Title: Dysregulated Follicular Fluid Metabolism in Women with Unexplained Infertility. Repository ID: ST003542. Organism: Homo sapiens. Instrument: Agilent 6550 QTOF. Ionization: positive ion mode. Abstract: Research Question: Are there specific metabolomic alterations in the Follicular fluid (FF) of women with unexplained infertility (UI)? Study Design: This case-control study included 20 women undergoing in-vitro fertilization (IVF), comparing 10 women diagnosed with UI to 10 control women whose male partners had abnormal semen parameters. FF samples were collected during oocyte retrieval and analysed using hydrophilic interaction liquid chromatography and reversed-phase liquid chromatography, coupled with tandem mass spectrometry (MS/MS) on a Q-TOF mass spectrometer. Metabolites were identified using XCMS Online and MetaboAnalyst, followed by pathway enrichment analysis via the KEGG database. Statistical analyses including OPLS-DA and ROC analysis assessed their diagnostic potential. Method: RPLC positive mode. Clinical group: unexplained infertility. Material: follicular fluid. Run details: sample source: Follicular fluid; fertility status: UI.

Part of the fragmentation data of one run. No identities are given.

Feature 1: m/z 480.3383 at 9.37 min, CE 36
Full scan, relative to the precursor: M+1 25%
{"peakList": [[124.9973, 9999], [104.1056, 9023], [166.0601, 3628], [163.0137, 3171], [184.0695, 2438], [181.0226, 2309], [240.0945, 2220], [478.3176, 1036], [478.3409, 956], [223.1078, 735]]}

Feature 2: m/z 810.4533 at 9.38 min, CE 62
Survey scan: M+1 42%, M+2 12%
{"peakList": [[171.1140, 9999], [105.0679, 8866], [143.0811, 8759], [225.0849, 7304], [267.1322, 6518], [237.1191, 6410], [273.1196, 6137], [203.1036, 6098], [131.0392, 5981], [111.0789, 5737]]}

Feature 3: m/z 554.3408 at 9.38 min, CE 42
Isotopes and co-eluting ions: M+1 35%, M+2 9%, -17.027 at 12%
{"peakList": [[171.0790, 9999], [131.0821, 9164], [143.0815, 8481], [179.0824, 8476], [129.0672, 8031], [104.1022, 7284], [169.0964, 7074], [183.1127, 6415], [105.0308, 6298], [184.1132, 5649]]}

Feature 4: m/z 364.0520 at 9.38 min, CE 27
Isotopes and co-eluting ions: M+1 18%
{"peakList": [[364.0494, 9999], [349.0256, 4794], [331.0684, 3982], [332.0789, 2956], [260.0573, 1481], [289.0620, 1445], [302.0689, 1385], [251.0428, 1329], [298.0258, 1328], [280.0643, 1282]]}

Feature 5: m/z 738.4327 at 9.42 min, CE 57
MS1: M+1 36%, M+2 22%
{"peakList": [[171.1130, 9999], [277.1528, 6225], [203.0933, 6098], [211.1435, 6010], [239.1380, 5898], [229.1152, 5820], [189.0890, 5585], [331.1472, 5561], [257.1455, 5507], [397.2106, 5263]]}

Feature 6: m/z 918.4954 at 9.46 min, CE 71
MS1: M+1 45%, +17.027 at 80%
{"peakList": [[153.0894, 9999], [193.0963, 9125], [187.1071, 7621], [239.0572, 7348], [263.1725, 6616], [503.2569, 6298], [227.1014, 6230], [247.1258, 6157], [450.2383, 6103], [319.1591, 5922]]}

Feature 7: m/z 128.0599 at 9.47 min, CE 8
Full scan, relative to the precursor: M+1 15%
{"peakList": [[128.0599, 9999], [102.0450, 476], [103.0461, 140], [115.0499, 128]]}

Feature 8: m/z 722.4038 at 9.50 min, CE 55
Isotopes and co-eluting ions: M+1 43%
{"peakList": [[171.0810, 9999], [171.1096, 9110], [145.0982, 9057], [201.1231, 7245], [401.2054, 7240], [175.1094, 7055], [213.1278, 7016], [155.0805, 6987], [397.2107, 6894], [415.2188, 6230]]}

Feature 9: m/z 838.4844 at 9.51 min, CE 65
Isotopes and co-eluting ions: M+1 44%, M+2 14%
{"peakList": [[143.0904, 9999], [171.1118, 8832], [310.1786, 7978], [104.1057, 6332], [469.2783, 6327], [278.1371, 5883], [336.1669, 5654], [436.2439, 5478], [528.2721, 4968], [149.1030, 4909]]}

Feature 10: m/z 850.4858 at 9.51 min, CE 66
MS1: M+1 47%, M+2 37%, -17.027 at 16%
{"peakList": [[220.0963, 9999], [203.1432, 6987], [402.1981, 6962], [261.1803, 6791], [264.1295, 6576], [511.2976, 6562], [171.1113, 6367], [224.1193, 6249], [485.3103, 6240], [417.2370, 6122]]}

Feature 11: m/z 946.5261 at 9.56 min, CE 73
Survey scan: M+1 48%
{"peakList": [[105.0317, 9999], [210.0812, 8632], [123.0394, 6923], [104.1029, 6655], [329.1288, 5234], [155.0771, 4819], [301.1715, 4519], [229.1205, 4311], [159.0751, 4172], [427.1731, 3864]]}

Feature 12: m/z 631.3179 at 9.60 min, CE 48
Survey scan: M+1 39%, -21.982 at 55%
{"peakList": [[110.0315, 9999], [631.3152, 3513], [210.0826, 3305], [157.0963, 2827], [119.0820, 2793], [123.0400, 2588], [225.0866, 2317], [144.0737, 2191], [226.0938, 2026], [161.0924, 1870]]}

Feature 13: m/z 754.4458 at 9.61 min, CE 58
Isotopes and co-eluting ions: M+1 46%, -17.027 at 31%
{"peakList": [[129.0885, 9999], [143.0827, 9027], [149.0907, 8046], [123.0757, 7914], [425.2442, 6777], [197.0898, 6679], [131.0829, 6650], [249.1048, 6630], [307.0994, 6581], [171.0753, 6542]]}

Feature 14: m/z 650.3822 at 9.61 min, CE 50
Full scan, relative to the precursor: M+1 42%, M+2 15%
{"peakList": [[145.0992, 9999], [131.0845, 7846], [191.1015, 7773], [105.0324, 7748], [143.0802, 7582], [197.0893, 7304], [135.0780, 6298], [107.0831, 6293], [129.0651, 6113], [169.0982, 5927]]}

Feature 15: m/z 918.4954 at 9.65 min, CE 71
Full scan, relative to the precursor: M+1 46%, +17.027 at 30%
{"peakList": [[110.0322, 9999], [123.0385, 9574], [915.4523, 8295], [211.1070, 5766], [395.1909, 5595], [272.1638, 5366], [916.4592, 4196], [128.0579, 4091], [336.1852, 3911], [558.2647, 3820]]}

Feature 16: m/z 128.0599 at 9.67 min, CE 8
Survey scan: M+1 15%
{"peakList": [[128.0597, 9999], [102.0465, 357]]}

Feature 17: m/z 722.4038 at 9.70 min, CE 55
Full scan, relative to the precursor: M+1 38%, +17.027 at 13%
{"peakList": [[203.1027, 9999], [171.0749, 9262], [147.1119, 8627], [211.1053, 8031], [305.1125, 7983], [415.2177, 7953], [401.2083, 7646], [235.0679, 7612], [489.2422, 7572], [157.1004, 7558]]}

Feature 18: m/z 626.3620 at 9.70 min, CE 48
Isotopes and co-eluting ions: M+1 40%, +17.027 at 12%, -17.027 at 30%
{"peakList": [[143.0833, 9999], [105.0673, 7065], [171.0779, 6684], [195.1118, 6049], [131.0818, 5092], [366.0616, 4941], [169.1002, 4614], [145.0965, 4560], [241.1186, 4548], [183.1133, 4182]]}

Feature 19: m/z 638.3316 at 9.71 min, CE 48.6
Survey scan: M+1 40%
{"peakList": [[366.0660, 9999], [320.0766, 3420], [337.0191, 3366], [304.0846, 2971], [163.0110, 1947], [147.1138, 1431], [393.0789, 1036], [122.0588, 1005], [152.0663, 978], [316.0863, 951]]}

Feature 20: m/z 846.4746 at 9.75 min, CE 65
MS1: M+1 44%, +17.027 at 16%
{"peakList": [[255.1678, 9999], [138.0632, 8359], [366.0631, 7641], [105.0311, 7143], [194.0986, 6957], [327.1797, 6952], [304.0867, 6948], [419.2124, 6835], [345.1797, 6811], [144.0650, 6782]]}

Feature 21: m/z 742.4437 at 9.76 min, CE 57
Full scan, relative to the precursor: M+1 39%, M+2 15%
{"peakList": [[171.1141, 9999], [171.0748, 8798], [129.0677, 8656], [143.0853, 8525], [191.1030, 8193], [199.1057, 6327], [183.1137, 5922], [273.1421, 5878], [135.0795, 5566], [105.0678, 5400]]}

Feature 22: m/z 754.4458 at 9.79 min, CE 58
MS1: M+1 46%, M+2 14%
{"peakList": [[143.0801, 9999], [171.0779, 7592], [183.1048, 6996], [134.0982, 6454], [401.2788, 6000], [199.1126, 5854], [145.0990, 5273], [207.1183, 5268], [451.2809, 5117], [160.0784, 5053]]}

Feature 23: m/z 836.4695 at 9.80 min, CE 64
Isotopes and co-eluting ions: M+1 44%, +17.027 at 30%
{"peakList": [[110.0310, 9999], [104.1096, 9960], [103.0498, 8197], [834.3960, 7880], [171.0774, 7426], [233.1141, 6865], [575.2856, 6835], [219.1106, 6767], [112.0961, 6659], [198.0923, 6659]]}

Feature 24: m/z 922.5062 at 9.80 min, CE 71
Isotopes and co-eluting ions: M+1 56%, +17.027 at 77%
{"peakList": [[175.1116, 9999], [413.2070, 8861], [244.1352, 8656], [275.1678, 8451], [161.0544, 7821], [113.0455, 7509], [460.2100, 6406], [313.1342, 6347], [161.0937, 6220], [369.1723, 5942]]}

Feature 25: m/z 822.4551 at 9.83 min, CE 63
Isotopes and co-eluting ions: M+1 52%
{"peakList": [[241.1449, 9999], [203.0990, 9906], [139.0714, 9135], [235.1425, 9120], [133.0928, 8368], [271.1251, 6703], [247.1093, 6567], [421.1878, 6450], [257.1122, 6035], [455.2471, 6015]]}

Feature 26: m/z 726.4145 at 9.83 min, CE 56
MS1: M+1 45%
{"peakList": [[143.0815, 9999], [199.1079, 6674], [183.1141, 5063], [117.0662, 4506], [304.0862, 4233], [105.0670, 4162], [183.0752, 4140], [169.0985, 4087], [129.0652, 4038], [171.0730, 3776]]}

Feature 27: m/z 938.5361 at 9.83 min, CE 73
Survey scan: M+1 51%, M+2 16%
{"peakList": [[171.1150, 9999], [155.0669, 9979], [223.1070, 7333], [107.0827, 6664], [286.1453, 6210], [162.0939, 5800], [173.0933, 5624], [199.1090, 5483], [161.0905, 5356], [201.0838, 5307]]}

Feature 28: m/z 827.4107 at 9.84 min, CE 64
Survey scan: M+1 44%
{"peakList": [[143.0823, 9999], [135.0767, 8344], [110.0300, 7309], [183.0751, 5107], [119.0827, 5082], [231.1301, 4792], [123.0380, 4736], [211.1082, 4563], [171.0791, 3942], [211.1402, 3816]]}

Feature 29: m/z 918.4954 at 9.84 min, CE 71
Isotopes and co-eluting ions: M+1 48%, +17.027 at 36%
{"peakList": [[110.0316, 9999], [123.0399, 6357], [210.0818, 5859], [915.4569, 2695], [211.0856, 1755], [124.0436, 1380], [202.1275, 1069], [888.4263, 757], [208.0670, 732], [147.1118, 709]]}

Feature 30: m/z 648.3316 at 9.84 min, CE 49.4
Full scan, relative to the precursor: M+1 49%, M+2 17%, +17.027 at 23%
{"peakList": [[366.0654, 9999], [304.0837, 3254], [320.0784, 2309], [293.0680, 2179], [335.0451, 1348], [336.1086, 1293], [333.0876, 1215], [308.0905, 1016], [318.0615, 884], [122.0568, 818]]}

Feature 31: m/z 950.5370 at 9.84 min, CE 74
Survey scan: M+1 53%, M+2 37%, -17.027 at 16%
{"peakList": [[199.1079, 9999], [137.0545, 8603], [105.0673, 8280], [233.1123, 7895], [257.1457, 7880], [104.1039, 7524], [123.0360, 7509], [503.2096, 6767], [229.1205, 6752], [460.2369, 6738]]}

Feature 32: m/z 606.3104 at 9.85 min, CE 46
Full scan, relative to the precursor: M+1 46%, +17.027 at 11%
{"peakList": [[366.0667, 9999], [304.0823, 2600], [333.0844, 1899], [307.0816, 1581], [293.0698, 1454], [122.0573, 1443], [152.0692, 1244], [335.0468, 1194], [320.0782, 1162], [336.0242, 912]]}

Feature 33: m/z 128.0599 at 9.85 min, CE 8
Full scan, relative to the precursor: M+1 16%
{"peakList": [[128.0598, 9999], [102.0445, 913], [100.0735, 110]]}

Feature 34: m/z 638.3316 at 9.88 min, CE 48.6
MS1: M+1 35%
{"peakList": [[366.0648, 9999], [337.0187, 9306], [147.1159, 4111], [393.0783, 3322], [304.0832, 2712], [163.0140, 1841], [320.0795, 1290], [293.0681, 1261], [141.0672, 1241], [525.1705, 1179]]}

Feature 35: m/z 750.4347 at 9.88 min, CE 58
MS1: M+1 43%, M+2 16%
{"peakList": [[171.1152, 9999], [163.1070, 9042], [147.1129, 8817], [169.0982, 8442], [129.0723, 8368], [367.0608, 7997], [109.1037, 7934], [211.1021, 7812], [245.1260, 7763], [175.1458, 7187]]}

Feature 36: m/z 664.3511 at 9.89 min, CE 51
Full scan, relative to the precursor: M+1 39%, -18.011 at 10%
{"peakList": [[366.0659, 9999], [304.0829, 6415], [320.0779, 3474], [333.0862, 1843], [316.0818, 1766], [352.0467, 1341], [122.0548, 1237], [293.0667, 1058], [334.0917, 897], [304.0436, 829]]}

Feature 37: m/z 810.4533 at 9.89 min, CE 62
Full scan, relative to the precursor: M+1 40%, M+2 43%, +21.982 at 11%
{"peakList": [[139.0108, 9999], [171.1150, 9779], [129.0687, 9101], [443.2516, 8266], [450.2180, 7987], [502.2576, 7763], [207.1089, 7416], [273.1503, 7299], [145.0987, 7074], [221.1113, 7050]]}

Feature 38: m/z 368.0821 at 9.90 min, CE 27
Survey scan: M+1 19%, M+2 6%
{"peakList": [[152.0677, 9999], [122.0579, 8817], [184.0383, 6191], [185.0488, 1390], [102.0903, 1133], [123.0745, 1094], [123.0602, 1092], [154.0287, 1023], [320.0823, 982], [368.0802, 972]]}

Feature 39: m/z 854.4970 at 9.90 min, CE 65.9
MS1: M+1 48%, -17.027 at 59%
{"peakList": [[169.0983, 9999], [129.0653, 6718], [143.0833, 6703], [161.1284, 6098], [128.0593, 5678], [131.0830, 5615], [253.1524, 5190], [234.1392, 4904], [145.0983, 4746], [221.1139, 4504]]}

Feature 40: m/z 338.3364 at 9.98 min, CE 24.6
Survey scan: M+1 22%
{"peakList": [[111.1146, 9999], [111.0780, 8730], [107.0835, 7387], [100.0738, 7367], [109.0993, 6762], [128.1042, 6093], [114.0886, 5073], [121.0984, 4558], [125.1311, 4235], [135.1144, 3857]]}

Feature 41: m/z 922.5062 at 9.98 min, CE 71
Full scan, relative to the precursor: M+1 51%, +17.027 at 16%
{"peakList": [[330.1415, 9999], [202.1220, 9989], [565.2706, 9730], [201.0878, 8617], [215.1386, 7138], [187.1090, 6791], [383.1944, 6503], [401.2723, 6386], [271.1248, 6059], [217.1289, 5483]]}

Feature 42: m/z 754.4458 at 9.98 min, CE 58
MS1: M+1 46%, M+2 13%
{"peakList": [[151.1085, 9999], [207.1184, 9828], [189.0846, 8671], [171.1103, 8490], [156.0849, 8334], [221.1153, 7499], [251.1716, 7157], [247.1423, 7138], [245.1323, 6791], [242.1582, 6752]]}

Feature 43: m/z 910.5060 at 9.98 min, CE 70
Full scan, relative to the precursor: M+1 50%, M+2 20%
{"peakList": [[271.1305, 9999], [477.2356, 9755], [143.0832, 8129], [171.1129, 7109], [105.0333, 6044], [195.1123, 5825], [119.0830, 5414], [118.0692, 5351], [215.1019, 5351], [207.0991, 5302]]}

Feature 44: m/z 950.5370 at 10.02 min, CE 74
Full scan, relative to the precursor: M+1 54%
{"peakList": [[492.2718, 9999], [172.0820, 9706], [234.1184, 8256], [121.0986, 6381], [183.1128, 6225], [478.2924, 5717], [145.0947, 5668], [239.1228, 5512], [607.2665, 5478], [756.3897, 5341]]}

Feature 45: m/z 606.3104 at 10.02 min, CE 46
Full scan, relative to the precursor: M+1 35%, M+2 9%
{"peakList": [[366.0671, 9999], [333.0863, 2971], [304.0880, 2463], [122.0578, 1622], [320.0793, 1351], [152.0671, 1218], [335.0487, 1205], [307.0813, 918], [293.0691, 890], [289.0612, 813]]}

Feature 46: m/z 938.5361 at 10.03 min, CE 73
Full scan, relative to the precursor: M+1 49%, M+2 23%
{"peakList": [[209.0923, 9999], [143.0810, 9682], [247.1420, 9252], [393.1987, 8027], [286.1513, 7748], [175.1072, 7670], [203.1008, 7319], [159.0755, 7260], [200.1154, 7240], [285.1392, 6845]]}

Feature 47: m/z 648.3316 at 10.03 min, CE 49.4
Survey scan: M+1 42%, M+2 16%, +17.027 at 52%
{"peakList": [[366.0665, 9999], [304.0829, 4895], [320.0788, 2145], [336.1104, 1972], [318.0621, 1411], [333.0857, 1311], [319.0679, 1207], [293.0685, 1166], [182.0224, 1141], [316.0894, 999]]}

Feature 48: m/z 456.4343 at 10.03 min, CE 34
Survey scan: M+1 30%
{"peakList": [[227.1958, 9999], [200.1966, 6772], [283.2596, 6005], [256.2602, 5410], [102.0909, 4931], [257.2614, 2324], [255.2284, 2008], [284.2636, 1798], [228.1996, 1704], [456.4327, 1570]]}

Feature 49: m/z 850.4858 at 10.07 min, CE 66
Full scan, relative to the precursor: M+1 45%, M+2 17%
{"peakList": [[129.0675, 9999], [297.1422, 9521], [105.0317, 8022], [169.0942, 6982], [128.0573, 6664], [171.0762, 6645], [231.1433, 6430], [104.1030, 6391], [247.1148, 6152], [275.1018, 5771]]}

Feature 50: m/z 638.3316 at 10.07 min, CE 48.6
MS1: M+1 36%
{"peakList": [[337.0183, 9999], [366.0667, 5322], [393.0785, 3095], [147.1139, 2539], [304.0826, 2075], [163.0118, 1297], [320.0773, 1254], [239.0408, 1232], [148.1190, 1166], [525.1708, 1019]]}

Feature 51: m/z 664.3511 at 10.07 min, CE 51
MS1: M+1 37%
{"peakList": [[366.0670, 9999], [304.0832, 3960], [122.0577, 2491], [320.0813, 2225], [152.0666, 1649], [293.0699, 1368], [335.0502, 966], [334.0924, 915], [318.0655, 897], [229.0201, 679]]}

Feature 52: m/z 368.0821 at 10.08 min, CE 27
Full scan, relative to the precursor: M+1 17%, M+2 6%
{"peakList": [[122.0580, 9999], [152.0681, 7533], [184.0393, 4445], [138.0511, 1990], [185.0485, 1504], [105.0672, 1466], [256.2928, 812], [294.0699, 809], [123.0595, 785], [123.1133, 662]]}

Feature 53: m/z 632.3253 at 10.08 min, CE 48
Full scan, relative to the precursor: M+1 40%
{"peakList": [[366.0666, 9999], [304.0849, 2898], [131.0833, 2492], [143.0828, 2320], [105.0677, 2048], [171.0755, 1175], [152.0686, 1167], [144.0851, 1122], [335.0471, 1074], [122.0573, 1070]]}

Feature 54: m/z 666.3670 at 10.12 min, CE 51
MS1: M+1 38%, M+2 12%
{"peakList": [[366.0661, 9999], [304.0859, 5297], [320.0799, 2296], [152.0686, 1199], [333.0844, 1138], [334.0920, 1072], [185.0473, 1037], [335.0475, 928], [122.0576, 805], [367.0690, 776]]}

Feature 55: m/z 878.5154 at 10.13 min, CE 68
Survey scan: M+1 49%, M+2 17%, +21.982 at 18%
{"peakList": [[209.1280, 9999], [211.1145, 8095], [170.0550, 7753], [169.0937, 7743], [839.4802, 7592], [418.2033, 6991], [219.1260, 6899], [409.2437, 6840], [205.1183, 6528], [331.3376, 6528]]}

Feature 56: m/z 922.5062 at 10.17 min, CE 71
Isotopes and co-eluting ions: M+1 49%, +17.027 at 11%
{"peakList": [[123.0368, 9999], [117.0760, 9726], [197.0910, 5795], [333.2289, 5722], [210.0834, 5561], [241.1136, 5512], [483.2754, 5424], [433.2570, 5039], [455.2253, 5029], [411.2246, 4748]]}

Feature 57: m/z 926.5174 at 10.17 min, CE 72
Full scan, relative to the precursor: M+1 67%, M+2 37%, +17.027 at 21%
{"peakList": [[169.0975, 9999], [240.1032, 9208], [163.0725, 8886], [171.0753, 8608], [151.0698, 7890], [385.1883, 7055], [566.2847, 7045], [199.1060, 6928], [197.0921, 6860], [129.0660, 6801]]}

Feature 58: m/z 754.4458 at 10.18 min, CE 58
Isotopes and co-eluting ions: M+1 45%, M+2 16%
{"peakList": [[102.0891, 9999], [143.0826, 8461], [245.1491, 7240], [254.1552, 7035], [201.0835, 6742], [169.0570, 6274], [106.0719, 6186], [197.1274, 6152], [191.1425, 5742], [213.1520, 5112]]}

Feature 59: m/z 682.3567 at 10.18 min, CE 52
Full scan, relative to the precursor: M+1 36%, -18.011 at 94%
{"peakList": [[337.0202, 9999], [581.2332, 6342], [353.1833, 6161], [165.0275, 5859], [131.0832, 5561], [183.1092, 4895], [147.1131, 4609], [133.0837, 4589], [193.0950, 4448], [252.0724, 3923]]}

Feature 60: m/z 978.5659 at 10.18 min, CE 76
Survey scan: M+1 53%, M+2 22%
{"peakList": [[223.1034, 9999], [160.1311, 8315], [147.1120, 7870], [221.1466, 7768], [432.2221, 7690], [581.2973, 7558], [175.1081, 7123], [337.0160, 6948], [159.1104, 6899], [245.1492, 6699]]}

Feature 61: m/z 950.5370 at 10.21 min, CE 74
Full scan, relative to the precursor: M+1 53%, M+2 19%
{"peakList": [[145.0241, 9999], [251.0392, 9008], [345.1527, 8949], [105.0674, 7221], [431.2152, 6391], [124.9828, 5888], [745.3785, 5361], [358.1765, 4875], [157.0785, 4870], [276.1648, 4738]]}

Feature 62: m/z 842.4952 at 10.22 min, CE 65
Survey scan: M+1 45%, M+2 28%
{"peakList": [[171.0798, 9999], [105.0746, 9301], [105.0662, 9145], [129.0670, 8803], [106.0706, 7504], [183.1130, 7499], [143.0835, 7441], [131.0824, 7363], [175.1065, 7314], [311.1942, 6938]]}

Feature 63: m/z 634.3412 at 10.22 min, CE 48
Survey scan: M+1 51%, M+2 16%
{"peakList": [[366.0654, 9999], [122.0578, 2272], [304.0832, 1650], [320.0795, 1566], [333.0858, 1546], [335.0480, 1225], [293.0725, 1200], [319.0718, 871], [336.0204, 871], [185.0512, 783]]}

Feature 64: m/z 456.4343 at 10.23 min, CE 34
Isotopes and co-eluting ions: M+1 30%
{"peakList": [[283.2575, 9999], [200.1982, 6606], [256.2600, 6518], [227.1955, 6445], [284.2630, 3955], [257.2625, 3130], [228.1946, 2807], [218.2084, 2409], [195.1137, 2296], [102.0888, 2220]]}

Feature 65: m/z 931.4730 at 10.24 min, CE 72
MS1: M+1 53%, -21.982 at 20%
{"peakList": [[110.0311, 9999], [143.0823, 9369], [199.1080, 6884], [210.0824, 5312], [131.0829, 5063], [105.0310, 4057], [129.0658, 3864], [171.1129, 3652], [198.0939, 3383], [123.0403, 3227]]}

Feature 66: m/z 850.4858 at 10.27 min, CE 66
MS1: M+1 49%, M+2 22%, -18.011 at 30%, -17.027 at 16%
{"peakList": [[123.0395, 9999], [155.0832, 8808], [223.1449, 7958], [103.0707, 7719], [199.1078, 6894], [169.1009, 6406], [231.1107, 6288], [124.0467, 5644], [297.1597, 5317], [550.1531, 5297]]}

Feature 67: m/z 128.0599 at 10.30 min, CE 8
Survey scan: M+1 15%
{"peakList": [[128.0595, 9999], [102.0446, 438], [126.0438, 218], [116.0571, 80]]}

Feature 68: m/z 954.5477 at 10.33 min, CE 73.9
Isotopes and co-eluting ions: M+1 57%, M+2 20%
{"peakList": [[171.0750, 9999], [109.0980, 7997], [336.1788, 6313], [138.0603, 5986], [227.1214, 5351], [393.2337, 5336], [416.2209, 4782], [290.1601, 4738], [344.1522, 4582], [386.2068, 4526]]}

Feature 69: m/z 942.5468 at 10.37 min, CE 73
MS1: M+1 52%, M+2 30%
{"peakList": [[149.0921, 9999], [183.1099, 9687], [129.0806, 8832], [119.0819, 8705], [175.1059, 7519], [135.0802, 7480], [516.2856, 7455], [129.0671, 7402], [251.1456, 7289], [183.0753, 6952]]}

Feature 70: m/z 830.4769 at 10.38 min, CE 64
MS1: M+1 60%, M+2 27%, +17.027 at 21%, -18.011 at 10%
{"peakList": [[131.0831, 9999], [105.0671, 7353], [143.0857, 6728], [157.0981, 5244], [219.1117, 4582], [137.0591, 4440], [201.1155, 4406], [169.0984, 3942], [110.0295, 3857], [237.1263, 3828]]}

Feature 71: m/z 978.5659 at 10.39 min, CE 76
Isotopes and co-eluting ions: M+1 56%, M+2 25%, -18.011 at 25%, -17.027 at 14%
{"peakList": [[296.0940, 9999], [147.0244, 9394], [167.0788, 9208], [197.1233, 9091], [107.0831, 7753], [453.0951, 7533], [123.0515, 7392], [135.0763, 7138], [325.1411, 6347], [581.2299, 6347]]}

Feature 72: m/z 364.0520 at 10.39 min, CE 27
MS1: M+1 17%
{"peakList": [[364.0508, 9999], [331.0711, 3213], [349.0262, 2313], [302.0703, 2032], [122.0574, 1935], [135.1128, 1881], [332.0768, 1539], [163.0453, 1498], [316.0497, 1152], [330.0661, 1039]]}

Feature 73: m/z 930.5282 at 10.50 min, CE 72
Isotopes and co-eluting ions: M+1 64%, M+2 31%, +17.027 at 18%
{"peakList": [[129.0683, 9999], [143.0835, 9926], [171.1128, 9901], [131.0829, 9189], [105.0676, 9013], [170.1017, 7675], [155.0818, 7543], [209.1284, 7543], [233.1310, 7167], [169.0961, 6835]]}

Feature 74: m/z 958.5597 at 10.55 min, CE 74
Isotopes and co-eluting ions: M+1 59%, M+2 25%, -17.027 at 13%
{"peakList": [[105.0318, 9999], [375.1664, 6664], [207.1137, 6108], [105.0740, 5893], [155.0818, 5771], [392.2189, 5683], [173.0898, 5600], [129.0689, 5546], [143.0815, 5546], [141.0667, 5410]]}

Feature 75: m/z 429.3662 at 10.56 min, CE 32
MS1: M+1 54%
{"peakList": [[165.0879, 9999], [164.0807, 2553], [149.0932, 1354], [205.1208, 1326], [177.0895, 1223], [135.1129, 1195], [175.1068, 1144], [191.1054, 1043], [137.0926, 925], [163.1078, 822]]}

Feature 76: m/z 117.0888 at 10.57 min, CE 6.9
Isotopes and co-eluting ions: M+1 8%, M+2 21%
{"peakList": [[103.0501, 9999], [115.0561, 2383]]}

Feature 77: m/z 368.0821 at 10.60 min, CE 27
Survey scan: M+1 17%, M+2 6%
{"peakList": [[152.0678, 9999], [122.0575, 8817], [184.0385, 7367], [138.0521, 1717], [185.0485, 1399], [109.0991, 1088], [133.0965, 1052], [119.0822, 862], [175.1436, 856], [310.1777, 748]]}

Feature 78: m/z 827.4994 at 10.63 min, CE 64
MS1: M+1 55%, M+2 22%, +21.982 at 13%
{"peakList": [[366.0661, 9999], [367.0678, 3247], [304.0833, 1333], [334.0929, 1284], [293.0719, 992], [368.0674, 881], [318.0641, 876], [319.0706, 740], [182.0223, 658], [335.0479, 651]]}

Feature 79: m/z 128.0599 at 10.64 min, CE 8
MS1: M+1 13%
{"peakList": [[128.0594, 9999], [102.0450, 476], [103.0459, 193], [111.0363, 102], [126.0480, 77]]}

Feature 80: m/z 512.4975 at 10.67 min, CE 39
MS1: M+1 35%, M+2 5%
{"peakList": [[256.2592, 9999], [283.2578, 9403], [102.0891, 2016], [228.2270, 1481], [311.2896, 1266], [257.2632, 1211], [284.2637, 944], [512.4944, 806], [274.2693, 741], [121.0970, 437]]}

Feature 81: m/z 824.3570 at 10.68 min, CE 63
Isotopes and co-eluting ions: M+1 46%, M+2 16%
{"peakList": [[366.0639, 9999], [334.0370, 2629], [183.1161, 2411], [143.0902, 2395], [234.1340, 2380], [129.0666, 2340], [293.0663, 2264], [131.0807, 2235], [185.1268, 2066], [315.1654, 1908]]}

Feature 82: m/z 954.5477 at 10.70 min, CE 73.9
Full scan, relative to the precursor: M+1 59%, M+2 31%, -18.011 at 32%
{"peakList": [[207.1095, 9999], [209.1277, 9315], [302.1514, 8925], [175.1064, 8583], [221.0769, 8368], [105.0302, 8119], [131.0814, 7792], [185.1260, 7670], [124.0540, 7411], [221.0923, 7363]]}

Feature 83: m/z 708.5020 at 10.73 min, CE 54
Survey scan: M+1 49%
{"peakList": [[184.0700, 9999], [439.1965, 3679], [185.0730, 3545], [495.2593, 3527], [124.9978, 2827], [383.1340, 1835], [186.0740, 1457], [327.0732, 608], [126.0016, 493], [127.0019, 458]]}

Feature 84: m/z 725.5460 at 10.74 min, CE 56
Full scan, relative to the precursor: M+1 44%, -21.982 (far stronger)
{"peakList": [[146.9807, 9999], [105.0680, 6225], [124.9964, 4492], [133.0982, 4294], [121.0983, 4043], [266.2784, 3916], [119.0829, 3322], [185.1277, 3220], [131.0825, 3154], [107.0829, 3095]]}

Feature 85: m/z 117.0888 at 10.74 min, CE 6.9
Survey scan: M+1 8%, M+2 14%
{"peakList": [[115.0537, 9999], [117.0911, 5651]]}

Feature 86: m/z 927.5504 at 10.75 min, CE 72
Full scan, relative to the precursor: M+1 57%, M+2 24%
{"peakList": [[171.1111, 9999], [145.0972, 6576], [157.0968, 5981], [255.1343, 5644], [133.0477, 5263], [143.0840, 5102], [481.7583, 4978], [221.1481, 4970], [171.0748, 4904], [117.0644, 4790]]}

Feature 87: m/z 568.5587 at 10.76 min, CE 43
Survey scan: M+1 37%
{"peakList": [[311.2896, 9999], [284.2900, 8896], [283.2576, 4250], [312.3205, 3061], [104.1051, 2324], [102.0897, 2157], [184.0698, 1252], [171.1121, 760], [124.9975, 712], [119.0824, 634]]}

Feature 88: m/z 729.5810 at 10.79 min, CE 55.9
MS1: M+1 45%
{"peakList": [[184.0702, 9999], [124.9977, 2131], [104.1030, 613], [119.0819, 321], [185.0724, 296], [131.0867, 249], [146.9806, 206], [147.9807, 204]]}

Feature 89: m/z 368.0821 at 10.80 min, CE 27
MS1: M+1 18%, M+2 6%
{"peakList": [[152.0671, 9999], [122.0578, 9472], [184.0381, 4736], [185.0434, 1489], [123.0620, 1427], [138.0509, 1199], [153.0813, 863], [119.0822, 809], [105.0652, 808], [137.0436, 807]]}

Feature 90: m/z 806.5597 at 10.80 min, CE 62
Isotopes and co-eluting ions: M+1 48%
{"peakList": [[184.0705, 9999], [124.9977, 2190], [298.1504, 344], [135.0762, 314], [146.9766, 305], [117.0689, 284], [131.0833, 269], [105.0284, 262], [136.1148, 261], [557.2596, 237]]}

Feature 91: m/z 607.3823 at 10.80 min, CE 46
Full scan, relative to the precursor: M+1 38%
{"peakList": [[327.0725, 9999], [439.1945, 7831], [383.1346, 6493], [366.0665, 1961], [495.2590, 1611], [251.0405, 1179], [184.0706, 1105], [384.1358, 770], [320.0747, 604], [293.1165, 604]]}

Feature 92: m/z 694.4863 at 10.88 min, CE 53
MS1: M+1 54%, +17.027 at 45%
{"peakList": [[495.2567, 9999], [439.1966, 8583], [383.1334, 8202], [184.0704, 7245], [124.9980, 2066], [366.0644, 1791], [327.0698, 1660], [131.0830, 1405], [166.0565, 1366], [185.0743, 1357]]}

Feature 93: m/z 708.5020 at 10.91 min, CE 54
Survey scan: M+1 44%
{"peakList": [[184.0705, 9999], [439.1970, 3979], [495.2604, 3762], [124.9977, 2905], [383.1319, 1959], [185.0748, 1631], [166.0582, 524], [104.1040, 521], [327.0720, 432], [551.3183, 408]]}

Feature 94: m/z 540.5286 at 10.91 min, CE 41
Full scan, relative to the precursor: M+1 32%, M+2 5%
{"peakList": [[256.2599, 9999], [311.2881, 8222], [283.2596, 3769], [102.0900, 2392], [274.2683, 2258], [284.2899, 1371], [312.2907, 1225], [540.5257, 1178], [123.1139, 1050], [302.2986, 846]]}

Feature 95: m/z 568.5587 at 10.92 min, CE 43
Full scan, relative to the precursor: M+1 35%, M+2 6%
{"peakList": [[311.2905, 9999], [284.2910, 8656], [283.2574, 4211], [312.3217, 2644], [102.0895, 2096], [302.2995, 1444], [330.3289, 1343], [285.2914, 1210], [312.2922, 889], [283.2312, 668]]}

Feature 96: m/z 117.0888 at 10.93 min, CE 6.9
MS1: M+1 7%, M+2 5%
{"peakList": [[117.0874, 9999], [116.0558, 4040]]}

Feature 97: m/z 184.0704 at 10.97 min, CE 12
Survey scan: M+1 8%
{"peakList": [[184.0699, 9999], [124.9982, 7460], [135.0594, 420], [112.9676, 318], [104.1056, 293], [126.0011, 198], [104.1335, 179]]}

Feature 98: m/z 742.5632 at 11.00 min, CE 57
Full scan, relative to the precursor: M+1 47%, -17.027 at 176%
{"peakList": [[184.0705, 9999], [124.9968, 1920], [201.0844, 584], [119.0824, 556], [123.0364, 549], [124.0697, 519], [169.0988, 516], [147.1115, 497], [227.1161, 465], [129.0417, 451]]}

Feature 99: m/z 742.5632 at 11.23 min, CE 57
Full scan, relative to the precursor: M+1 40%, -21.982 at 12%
{"peakList": [[184.0704, 9999], [124.9963, 1362], [256.2585, 395], [104.1032, 389], [240.0897, 374], [166.0596, 271], [282.2703, 233], [163.0103, 227], [107.0724, 224], [189.1228, 207]]}

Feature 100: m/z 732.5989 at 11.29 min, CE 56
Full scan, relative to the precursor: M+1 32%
{"peakList": [[184.0704, 9999], [124.9976, 1448], [104.1053, 290]]}
